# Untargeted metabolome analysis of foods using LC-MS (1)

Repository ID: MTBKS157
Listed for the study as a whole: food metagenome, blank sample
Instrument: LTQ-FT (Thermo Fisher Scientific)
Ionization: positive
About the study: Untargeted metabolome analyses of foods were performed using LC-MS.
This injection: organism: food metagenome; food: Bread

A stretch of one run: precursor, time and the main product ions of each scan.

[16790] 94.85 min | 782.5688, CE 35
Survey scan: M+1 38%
pic 262.1425 intensité 100
pic 500.5118 intensité 58
pic 502.6820 intensité 26
pic 765.9872 intensité 14
pic 504.6123 intensité 11
pic 640.6319 intensité 11
pic 601.3360 intensité 10
pic 522.5201 intensité 10
pic 465.2297 intensité 9
pic 723.5432 intensité 9

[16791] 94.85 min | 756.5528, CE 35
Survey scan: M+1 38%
pic 261.8770 intensité 100
pic 626.3231 intensité 53
pic 573.6090 intensité 49
pic 579.5082 intensité 46
pic 530.5576 intensité 38
pic 501.5271 intensité 35
pic 708.2161 intensité 33
pic 494.7700 intensité 29
pic 500.3209 intensité 28
pic 268.1889 intensité 28

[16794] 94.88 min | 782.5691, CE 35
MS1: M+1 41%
pic 262.0374 intensité 100
pic 613.6517 intensité 21
pic 739.6452 intensité 14
pic 243.8891 intensité 13
pic 597.5338 intensité 13
pic 393.2737 intensité 13
pic 275.3311 intensité 12
pic 688.5930 intensité 11
pic 733.7795 intensité 10
pic 620.7260 intensité 10

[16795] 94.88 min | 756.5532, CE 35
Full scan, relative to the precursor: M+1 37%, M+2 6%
pic 497.7886 intensité 100
pic 739.6072 intensité 54
pic 478.5629 intensité 42
pic 713.7823 intensité 37
pic 522.2602 intensité 34
pic 477.9062 intensité 30
pic 496.0985 intensité 25
pic 698.7299 intensité 20
pic 550.0356 intensité 20
pic 386.1715 intensité 19

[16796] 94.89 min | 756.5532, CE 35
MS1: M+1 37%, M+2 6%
pic 617.6211 intensité 100
pic 603.6437 intensité 43
pic 740.2864 intensité 6
pic 565.3268 intensité 5
pic 520.6533 intensité 4

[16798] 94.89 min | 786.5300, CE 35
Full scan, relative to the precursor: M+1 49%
pic 601.5627 intensité 100
pic 742.2306 intensité 4
pic 599.3795 intensité 2
pic 769.4011 intensité 2
pic 696.2287 intensité 2

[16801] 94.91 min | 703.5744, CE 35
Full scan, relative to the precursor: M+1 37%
pic 685.4287 intensité 100
pic 686.5516 intensité 35
pic 563.3940 intensité 9
pic 626.4661 intensité 7
pic 415.0095 intensité 3
pic 364.3382 intensité 3
pic 586.8026 intensité 2

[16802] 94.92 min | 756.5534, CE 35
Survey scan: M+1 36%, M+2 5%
pic 615.5544 intensité 100
pic 614.6138 intensité 97
pic 357.0372 intensité 68
pic 671.1062 intensité 50
pic 500.4252 intensité 36
pic 677.7491 intensité 33
pic 673.5508 intensité 32
pic 739.1367 intensité 30
pic 518.5770 intensité 29
pic 447.2069 intensité 29

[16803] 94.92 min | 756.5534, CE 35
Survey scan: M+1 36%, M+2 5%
pic 501.0323 intensité 100
pic 388.1268 intensité 62
pic 519.4473 intensité 46
pic 425.2407 intensité 41
pic 696.0215 intensité 40
pic 475.6522 intensité 36
pic 627.2022 intensité 35
pic 477.6654 intensité 34
pic 555.4700 intensité 32
pic 698.1408 intensité 31

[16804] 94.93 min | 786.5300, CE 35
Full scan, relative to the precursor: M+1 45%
pic 601.6136 intensité 100
pic 600.9786 intensité 8
pic 645.5739 intensité 6
pic 341.3878 intensité 3
pic 768.1912 intensité 3

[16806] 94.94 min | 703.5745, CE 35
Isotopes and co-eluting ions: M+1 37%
pic 685.5557 intensité 100
pic 626.4810 intensité 9
pic 391.1866 intensité 7
pic 561.5488 intensité 6
pic 339.3506 intensité 5
pic 577.4590 intensité 3
pic 364.2981 intensité 3
pic 392.7109 intensité 2
pic 584.4738 intensité 2

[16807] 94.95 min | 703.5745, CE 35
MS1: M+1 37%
pic 685.5193 intensité 100
pic 686.5369 intensité 12
pic 563.5329 intensité 7
pic 626.5693 intensité 7
pic 562.5876 intensité 3
pic 658.9588 intensité 2
pic 287.2510 intensité 2

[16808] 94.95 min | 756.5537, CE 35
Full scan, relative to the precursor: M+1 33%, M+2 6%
pic 615.5075 intensité 100
pic 614.6187 intensité 76
pic 738.7390 intensité 49
pic 534.4082 intensité 32
pic 604.6623 intensité 29
pic 500.4924 intensité 25
pic 713.3918 intensité 24
pic 471.5212 intensité 23
pic 490.6625 intensité 23
pic 721.2001 intensité 22

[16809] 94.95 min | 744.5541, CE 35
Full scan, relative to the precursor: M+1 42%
pic 604.6119 intensité 100
pic 603.7824 intensité 19
pic 727.3558 intensité 2

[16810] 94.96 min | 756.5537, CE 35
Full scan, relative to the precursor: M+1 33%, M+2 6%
pic 617.5581 intensité 100
pic 603.6172 intensité 77
pic 578.4158 intensité 5
pic 691.5576 intensité 5
pic 714.6871 intensité 5
pic 618.2024 intensité 3
pic 518.4754 intensité 2
pic 273.1896 intensité 2
pic 660.5613 intensité 2

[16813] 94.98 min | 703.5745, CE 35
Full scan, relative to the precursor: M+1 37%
pic 685.4735 intensité 100
pic 686.5556 intensité 50
pic 626.4011 intensité 8
pic 563.6830 intensité 5
pic 585.8303 intensité 5
pic 675.6707 intensité 2
pic 671.0002 intensité 2
pic 409.3592 intensité 2

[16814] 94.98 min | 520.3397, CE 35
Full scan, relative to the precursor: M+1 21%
pic 502.4222 intensité 100
pic 184.0010 intensité 19
pic 385.3065 intensité 10
pic 275.1069 intensité 3

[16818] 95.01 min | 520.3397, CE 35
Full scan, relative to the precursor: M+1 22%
pic 502.3755 intensité 100
pic 184.0117 intensité 15
pic 385.3260 intensité 4
pic 275.0586 intensité 2

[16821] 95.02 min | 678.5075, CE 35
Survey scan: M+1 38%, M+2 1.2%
pic 661.2259 intensité 100
pic 660.3143 intensité 28
pic 516.9482 intensité 11
pic 500.7094 intensité 9
pic 291.2260 intensité 8
pic 645.5853 intensité 8
pic 628.9643 intensité 8
pic 365.2213 intensité 6
pic 467.5584 intensité 6
pic 425.3821 intensité 6

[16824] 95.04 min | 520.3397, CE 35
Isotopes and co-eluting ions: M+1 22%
pic 502.3967 intensité 100
pic 184.0842 intensité 20
pic 385.3917 intensité 6
pic 503.1008 intensité 3

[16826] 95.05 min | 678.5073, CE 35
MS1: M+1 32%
pic 660.9406 intensité 100
pic 617.1319 intensité 38
pic 529.9750 intensité 22
pic 612.8651 intensité 20
pic 484.1298 intensité 18
pic 535.3926 intensité 13
pic 661.6163 intensité 9
pic 620.4772 intensité 9
pic 467.7714 intensité 8

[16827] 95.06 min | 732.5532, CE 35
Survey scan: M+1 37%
pic 591.5231 intensité 100
pic 592.5563 intensité 85
pic 577.5623 intensité 5
pic 578.5582 intensité 3
pic 715.4772 intensité 2

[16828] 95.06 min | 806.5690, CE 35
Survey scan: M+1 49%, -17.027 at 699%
pic 789.2977 intensité 100
pic 702.1401 intensité 75
pic 746.5588 intensité 62
pic 524.4734 intensité 59
pic 763.8138 intensité 34
pic 788.1832 intensité 34
pic 758.1286 intensité 32
pic 493.4295 intensité 23
pic 778.6981 intensité 22
pic 309.1447 intensité 21

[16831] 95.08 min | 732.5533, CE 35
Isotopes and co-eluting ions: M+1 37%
pic 591.5829 intensité 100
pic 577.5632 intensité 8

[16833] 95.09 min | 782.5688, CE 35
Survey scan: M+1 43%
pic 500.0243 intensité 100
pic 518.5037 intensité 54
pic 522.4824 intensité 52
pic 695.5261 intensité 50
pic 614.4313 intensité 48
pic 523.3858 intensité 41
pic 765.7892 intensité 41
pic 598.3113 intensité 40
pic 642.6161 intensité 39
pic 500.8052 intensité 33

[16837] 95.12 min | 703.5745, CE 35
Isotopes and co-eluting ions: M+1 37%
pic 686.6312 intensité 100
pic 687.4744 intensité 79
pic 564.5905 intensité 43
pic 563.5803 intensité 21
pic 460.3896 intensité 11
pic 655.4647 intensité 7
pic 685.4155 intensité 7
pic 605.7944 intensité 6
pic 587.5306 intensité 4
pic 626.3353 intensité 4

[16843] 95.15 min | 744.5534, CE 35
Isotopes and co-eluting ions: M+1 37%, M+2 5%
pic 603.6301 intensité 100

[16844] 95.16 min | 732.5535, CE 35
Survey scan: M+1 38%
pic 591.6006 intensité 100
pic 577.6188 intensité 4
pic 715.3195 intensité 4

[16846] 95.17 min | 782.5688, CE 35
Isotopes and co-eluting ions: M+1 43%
pic 522.5570 intensité 100
pic 764.7309 intensité 61
pic 442.9714 intensité 57
pic 264.1019 intensité 52
pic 500.2131 intensité 51
pic 259.3106 intensité 49
pic 543.3733 intensité 41
pic 644.4121 intensité 39
pic 471.3728 intensité 39
pic 523.3943 intensité 38

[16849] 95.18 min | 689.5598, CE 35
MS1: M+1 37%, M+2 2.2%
pic 671.4284 intensité 100
pic 568.0585 intensité 16
pic 672.2542 intensité 10
pic 433.4174 intensité 9
pic 573.3083 intensité 8
pic 629.2005 intensité 6
pic 485.5247 intensité 6
pic 535.4726 intensité 6
pic 445.5189 intensité 5
pic 640.4317 intensité 5

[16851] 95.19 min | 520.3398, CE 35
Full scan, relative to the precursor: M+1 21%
pic 503.4367 intensité 100
pic 502.4667 intensité 61
pic 184.0010 intensité 19
pic 185.1214 intensité 4

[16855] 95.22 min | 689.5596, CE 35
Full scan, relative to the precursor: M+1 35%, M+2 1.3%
pic 671.5709 intensité 100
pic 650.6652 intensité 15
pic 601.4156 intensité 14
pic 325.3837 intensité 13
pic 640.0821 intensité 12
pic 589.8984 intensité 11
pic 672.4093 intensité 11
pic 599.1486 intensité 9
pic 436.2768 intensité 7
pic 326.3167 intensité 6

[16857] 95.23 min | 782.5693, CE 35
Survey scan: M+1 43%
pic 504.7364 intensité 100
pic 263.0074 intensité 92
pic 261.9259 intensité 62
pic 343.1119 intensité 59
pic 641.6365 intensité 53
pic 725.7068 intensité 37
pic 520.4995 intensité 35
pic 630.3624 intensité 34
pic 622.4909 intensité 34
pic 601.4996 intensité 33

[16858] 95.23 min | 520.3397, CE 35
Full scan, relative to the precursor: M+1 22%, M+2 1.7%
pic 502.4475 intensité 100
pic 503.5141 intensité 63
pic 183.9869 intensité 25
pic 184.9820 intensité 3

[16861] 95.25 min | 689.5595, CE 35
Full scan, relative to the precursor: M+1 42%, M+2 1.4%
pic 671.4713 intensité 100
pic 672.3480 intensité 10
pic 568.0875 intensité 9
pic 191.7838 intensité 5
pic 653.4112 intensité 5
pic 639.5327 intensité 5
pic 670.1478 intensité 4
pic 527.3100 intensité 4
pic 492.3793 intensité 4
pic 376.3789 intensité 3

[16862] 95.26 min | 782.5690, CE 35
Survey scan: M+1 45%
pic 262.0323 intensité 100
pic 746.6601 intensité 57
pic 641.6649 intensité 41
pic 640.7285 intensité 35
pic 724.3357 intensité 22
pic 263.1438 intensité 22
pic 601.7918 intensité 21
pic 751.0921 intensité 21
pic 522.4920 intensité 20
pic 310.1433 intensité 16

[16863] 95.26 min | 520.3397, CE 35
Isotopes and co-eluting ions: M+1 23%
pic 502.4543 intensité 100
pic 503.3967 intensité 65
pic 184.0265 intensité 24
pic 185.0881 intensité 4

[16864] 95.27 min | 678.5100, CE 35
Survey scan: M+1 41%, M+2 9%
pic 660.8540 intensité 100
pic 661.5082 intensité 99
pic 659.4059 intensité 16
pic 493.4860 intensité 15
pic 478.7866 intensité 14
pic 642.9844 intensité 12
pic 366.0490 intensité 12
pic 335.1613 intensité 12
pic 496.4943 intensité 12
pic 291.0809 intensité 11

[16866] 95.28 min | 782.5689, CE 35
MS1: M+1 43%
pic 261.9094 intensité 100
pic 500.5667 intensité 30
pic 765.2626 intensité 29
pic 518.5143 intensité 26
pic 692.5375 intensité 22
pic 563.4269 intensité 18
pic 575.6740 intensité 17
pic 701.4800 intensité 16
pic 763.9638 intensité 16
pic 407.8848 intensité 14

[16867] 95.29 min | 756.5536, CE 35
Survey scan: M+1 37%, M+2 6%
pic 496.5641 intensité 100
pic 370.3783 intensité 89
pic 207.8542 intensité 78
pic 529.4211 intensité 58
pic 740.0297 intensité 53
pic 497.4369 intensité 49
pic 519.5591 intensité 49
pic 616.4405 intensité 49
pic 626.4944 intensité 48
pic 690.5277 intensité 48

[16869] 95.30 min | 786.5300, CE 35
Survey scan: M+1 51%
pic 601.5059 intensité 100
pic 644.7712 intensité 7

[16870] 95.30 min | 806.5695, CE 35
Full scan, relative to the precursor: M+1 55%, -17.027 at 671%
pic 788.9556 intensité 100
pic 746.5795 intensité 70
pic 720.7130 intensité 60
pic 763.1866 intensité 57
pic 536.5336 intensité 52
pic 788.3436 intensité 48
pic 494.3111 intensité 41
pic 254.8956 intensité 40
pic 384.6921 intensité 38
pic 770.9863 intensité 33

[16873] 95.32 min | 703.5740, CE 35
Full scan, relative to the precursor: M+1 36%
pic 685.4825 intensité 100
pic 686.6052 intensité 23
pic 627.6825 intensité 5
pic 563.5989 intensité 4
pic 464.3558 intensité 3
pic 390.2917 intensité 3
pic 601.5084 intensité 3
pic 615.7521 intensité 2
pic 440.1588 intensité 2

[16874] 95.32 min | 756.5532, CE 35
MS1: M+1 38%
pic 738.5416 intensité 100
pic 614.5189 intensité 75
pic 737.5250 intensité 50
pic 639.0881 intensité 43
pic 547.1747 intensité 40
pic 262.2847 intensité 32
pic 615.9117 intensité 30
pic 592.3314 intensité 30
pic 537.4727 intensité 29
pic 565.1507 intensité 28

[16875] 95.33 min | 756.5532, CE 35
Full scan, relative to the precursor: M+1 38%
pic 554.5069 intensité 100
pic 688.6909 intensité 81
pic 616.3870 intensité 77
pic 657.8227 intensité 67
pic 669.2169 intensité 63
pic 619.6923 intensité 60
pic 262.2368 intensité 49
pic 637.8723 intensité 44
pic 473.2387 intensité 40
pic 500.7164 intensité 39

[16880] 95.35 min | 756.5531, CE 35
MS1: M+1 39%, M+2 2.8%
pic 614.5905 intensité 100
pic 496.4583 intensité 85
pic 523.5345 intensité 74
pic 615.3828 intensité 67
pic 462.7097 intensité 57
pic 739.0643 intensité 53
pic 471.2020 intensité 52
pic 621.9352 intensité 48
pic 707.1881 intensité 47
pic 575.2961 intensité 45

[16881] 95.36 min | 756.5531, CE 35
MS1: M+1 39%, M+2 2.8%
pic 739.2069 intensité 100
pic 519.4322 intensité 96
pic 698.9067 intensité 70
pic 472.7149 intensité 52
pic 479.4071 intensité 47
pic 643.4067 intensité 36
pic 697.2989 intensité 35
pic 522.4734 intensité 31
pic 616.6069 intensité 30
pic 494.7011 intensité 28

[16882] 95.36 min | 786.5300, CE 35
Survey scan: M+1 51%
pic 601.4757 intensité 100
pic 644.6105 intensité 8
pic 337.6904 intensité 3
pic 522.5007 intensité 3
pic 308.2145 intensité 2
pic 759.7238 intensité 2
pic 341.1152 intensité 2

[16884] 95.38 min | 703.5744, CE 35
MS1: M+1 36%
pic 685.5644 intensité 100
pic 364.2329 intensité 13
pic 389.1846 intensité 10
pic 562.6351 intensité 9
pic 626.2575 intensité 8
pic 586.6262 intensité 5
pic 577.3536 intensité 4
pic 684.6705 intensité 4
pic 561.6470 intensité 4
pic 289.2006 intensité 3

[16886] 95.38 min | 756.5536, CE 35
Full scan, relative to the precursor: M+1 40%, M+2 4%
pic 614.6721 intensité 100
pic 712.4956 intensité 59
pic 725.0690 intensité 48
pic 500.6729 intensité 45
pic 615.6628 intensité 41
pic 689.6517 intensité 31
pic 300.8407 intensité 25
pic 449.5251 intensité 25
pic 399.4406 intensité 23
pic 392.3905 intensité 23

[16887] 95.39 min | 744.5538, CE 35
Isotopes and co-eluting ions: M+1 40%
pic 604.6089 intensité 100
pic 603.8220 intensité 9
pic 727.6368 intensité 4
pic 459.1147 intensité 2
pic 602.8425 intensité 2

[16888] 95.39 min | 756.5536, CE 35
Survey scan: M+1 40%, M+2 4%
pic 617.5063 intensité 100
pic 603.6232 intensité 59
pic 741.6572 intensité 8
pic 282.1950 intensité 6
pic 347.3036 intensité 4
pic 681.2342 intensité 4
pic 501.2074 intensité 4
pic 491.9506 intensité 3
pic 473.2235 intensité 3
pic 331.3980 intensité 3

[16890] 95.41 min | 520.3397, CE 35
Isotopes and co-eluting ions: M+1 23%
pic 502.4030 intensité 100
pic 184.0905 intensité 15

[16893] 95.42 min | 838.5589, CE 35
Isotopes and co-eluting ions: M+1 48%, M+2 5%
pic 654.5315 intensité 100
pic 653.5057 intensité 24
pic 822.4735 intensité 6
pic 741.6483 intensité 4
pic 560.3937 intensité 3
pic 559.1501 intensité 3

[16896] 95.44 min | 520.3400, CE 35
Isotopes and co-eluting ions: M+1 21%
pic 502.4089 intensité 100
pic 184.0035 intensité 19

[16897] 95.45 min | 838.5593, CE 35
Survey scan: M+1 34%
pic 653.5126 intensité 100
pic 740.5033 intensité 6
pic 341.3615 intensité 2

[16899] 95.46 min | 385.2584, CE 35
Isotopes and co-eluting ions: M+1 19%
pic 285.2682 intensité 100
pic 175.0465 intensité 15
pic 211.0315 intensité 5
pic 229.1971 intensité 3

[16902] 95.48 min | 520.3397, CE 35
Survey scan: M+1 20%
pic 502.4067 intensité 100
pic 184.0325 intensité 18

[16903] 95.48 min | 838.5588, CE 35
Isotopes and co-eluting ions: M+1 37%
pic 653.5326 intensité 100
pic 540.6218 intensité 5
pic 740.3003 intensité 3
pic 820.8243 intensité 3
pic 675.8347 intensité 2

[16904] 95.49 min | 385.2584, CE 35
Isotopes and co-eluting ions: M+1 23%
pic 285.2653 intensité 100
pic 175.1046 intensité 14
pic 229.2548 intensité 6
pic 211.1293 intensité 4
